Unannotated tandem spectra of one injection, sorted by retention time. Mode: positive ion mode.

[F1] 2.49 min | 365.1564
<pre>
305.156:120
306.156:26
363.162:1000
365.159:145
</pre>

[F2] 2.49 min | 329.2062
<pre>
87.043:33
89.059:1000
90.063:86
133.085:908
134.089:103
177.112:372
178.115:70
221.135:93
239.149:75
283.175:88
284.178:26
327.201:907
329.205:24
</pre>

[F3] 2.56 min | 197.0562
<pre>
88.974:34
89.057:25
100.028:42
107.017:35
108.013:33
114.975:27
123.073:23
133.022:45
133.037:73
136.074:37
139.054:33
140.055:31
143.003:25
146.041:200
148.057:54
155.019:27
155.046:132
156.047:40
163.026:26
168.054:490
169.043:30
169.159:25
177.061:37
184.934:28
197.057:1000
</pre>

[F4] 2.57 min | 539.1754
<pre>
81.032:25
103.073:28
145.088:33
169.133:37
184.073:30
187.092:22
203.032:26
290.010:28
297.012:22
316.378:28
327.025:33
337.150:24
355.192:28
360.371:37
409.097:56
419.229:78
421.114:28
421.230:24
437.235:40
438.242:41
466.268:27
491.165:37
518.183:24
522.606:35
536.217:32
537.195:34
537.229:33
539.174:1000
</pre>

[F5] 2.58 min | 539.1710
<pre>
103.038:72
103.075:70
112.073:55
147.062:62
196.092:62
201.064:79
211.065:72
225.047:58
230.039:60
237.006:77
239.084:55
242.136:60
265.116:58
288.117:72
293.116:96
325.109:79
338.050:67
350.042:67
417.976:65
419.230:113
420.223:55
421.052:72
437.175:65
462.147:72
494.234:70
506.205:62
517.155:86
539.178:1000
</pre>

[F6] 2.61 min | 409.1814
<pre>
122.060:20
129.052:14
143.063:19
154.084:20
160.094:15
171.035:18
181.120:13
218.108:22
231.079:23
251.078:16
254.133:13
269.097:14
275.115:17
275.144:13
305.145:14
319.138:87
321.143:15
349.229:13
360.255:13
390.151:21
396.758:15
407.149:26
407.189:626
409.183:1000
</pre>

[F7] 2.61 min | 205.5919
<pre>
82.074:53
104.031:103
116.070:103
117.060:66
117.090:106
118.995:169
126.043:80
127.044:113
129.062:130
139.052:558
145.018:93
145.083:80
146.055:63
153.017:66
161.067:1000
162.867:53
163.023:60
174.070:156
181.034:83
183.077:655
189.040:399
</pre>

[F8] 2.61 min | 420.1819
<pre>
111.081:48
160.989:66
164.070:79
178.086:42
188.056:64
192.105:66
193.014:58
198.031:52
206.085:64
232.089:42
241.097:56
243.145:46
273.038:42
277.094:50
302.052:54
313.114:77
356.185:68
357.036:37
363.177:81
364.215:62
365.118:52
372.223:39
375.234:68
382.176:48
391.473:66
405.096:37
418.179:46
420.183:1000
</pre>

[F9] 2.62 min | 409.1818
<pre>
349.182:104
350.186:26
407.188:1000
409.183:207
</pre>

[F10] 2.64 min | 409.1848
<pre>
349.183:126
407.189:1000
409.189:77
</pre>

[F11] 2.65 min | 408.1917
<pre>
349.183:550
350.186:110
408.192:1000
</pre>

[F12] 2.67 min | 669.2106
<pre>
103.038:205
147.063:55
156.011:426
157.012:24
191.091:55
235.117:41
271.032:1000
272.033:125
273.028:84
279.144:25
323.171:31
353.178:112
399.185:527
400.187:67
</pre>

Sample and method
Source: Homo sapiens
MS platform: maXis
Study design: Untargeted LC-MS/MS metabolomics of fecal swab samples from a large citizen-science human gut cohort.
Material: feces
Clinical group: unhealthy (not otherwise specified)
Extract: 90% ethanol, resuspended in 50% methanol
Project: AmericanGut3K dataset
Tags: Fecal
Repository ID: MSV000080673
